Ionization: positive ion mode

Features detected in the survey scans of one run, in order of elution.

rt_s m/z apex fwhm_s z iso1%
871 506.177 4.5e1 6 - -
871 758.446 2.9e1 7 - -
872 607.110 3.1e1 19 1 49
872 639.427 4.3e1 6 - -
872 450.262 4.3e1 6 - -
872 632.384 3.2e1 6 - -
872 736.494 2.7e1 2 - -
872 101.964 2.6e1 9 - -
872 655.400 2.4e1 14 - -
873 784.477 8.1e1 8 - -
873 605.111 5.1e1 13 - -
873 635.425 2.5e1 5 - -
873 284.909 2.2e1 6 - -
873 826.528 2.7e1 4 - -
874 576.332 2.7e1 10 - -
874 244.955 2.5e1 4 - -
874 583.413 7.4e1 7 - -
874 507.179 7.0e1 11 - -
874 472.246 4.1e1 10 - -
874 383.251 3.1e1 9 - -
874 557.395 2.6e1 3 - -
874 637.263 2.4e1 7 - -
874 101.968 2.4e1 6 - -
874 606.117 2.4e1 7 - -
874 582.397 2.3e1 3 - -
875 391.277 4.1e1 36 - -
875 632.391 4.1e1 5 - -
875 897.518 3.1e1 13 - -
875 139.989 3.1e1 9 - -
875 738.509 3.1e1 14 - -
875 399.307 2.2e1 6 - -
875 656.428 5.1e1 6 - -
875 584.409 4.5e1 8 - -
875 229.136 2.8e1 3 - -
875 339.283 2.6e1 9 - -
875 585.429 2.5e1 6 - -
875 349.197 2.2e1 5 - -
876 656.416 5.7e1 6 - -
876 385.340 2.4e1 6 - -
876 583.406 7.0e1 6 - -
876 634.419 5.7e1 10 1 46
876 381.239 4.3e1 11 - -
876 140.996 3.6e1 8 - -
876 602.419 3.4e1 8 - -
876 315.195 2.3e1 11 - -
877 633.410 8.2e1 24 - -
877 432.256 5.3e1 17 - -
877 639.408 3.3e1 4 - -
877 582.407 2.5e1 7 - -
877 480.300 2.5e1 10 - -
877 665.407 2.4e1 4 - -
878 601.418 9.9e1 10 - -
878 649.411 4.2e1 10 1 54
878 631.384 3.6e1 4 - -
878 779.526 3.1e1 4 - -
878 619.424 3.0e1 7 1 51
878 606.103 2.2e1 8 - -
878 732.555 6.2e1 29 - -
879 897.527 3.0e1 12 - -
879 339.278 2.6e1 2 - -
879 328.248 6.3e1 4 - -
879 784.463 5.5e1 4 - -
880 450.269 5.7e1 38 - -
880 182.962 5.7e1 10 - -
880 311.241 4.1e1 7 - -
880 294.242 5.3e1 6 - -
881 260.237 3.3e1 6 - -
881 494.311 2.3e1 4 - -
881 236.164 3.8e1 10 - -
881 279.246 3.6e1 7 - -
881 738.506 3.3e1 4 - -
881 139.988 2.6e1 2 - -
883 238.180 5.3e1 12 - -
883 487.217 5.1e1 17 - -
883 276.232 2.9e1 5 - -
884 733.562 2.9e1 6 - -
884 339.278 2.7e1 7 - -
884 263.553 5.7e1 6 - -
884 279.251 3.6e1 6 - -
884 736.474 2.6e1 4 - -
885 223.184 5.3e1 11 - -
885 238.177 5.0e1 11 - -
885 605.102 4.7e1 9 - -
885 260.231 3.9e1 5 - -
885 295.250 2.8e1 10 - -
886 328.246 6.9e1 6 - -
887 600.416 6.7e1 13 - -
887 507.180 4.4e1 7 - -
887 683.444 2.4e1 5 - -
888 263.491 2.8e1 5 - -
888 101.963 2.4e1 8 - -
888 265.254 7.5e1 9 - -
888 171.149 2.6e1 13 - -
889 284.281 5.6e1 8 - -
889 139.988 3.2e1 9 - -
889 618.410 3.0e1 6 - -
890 601.416 3.4e1 7 - -
890 599.404 7.7e1 24 - -
890 615.398 7.4e1 12 - -
890 186.977 2.2e1 5 - -
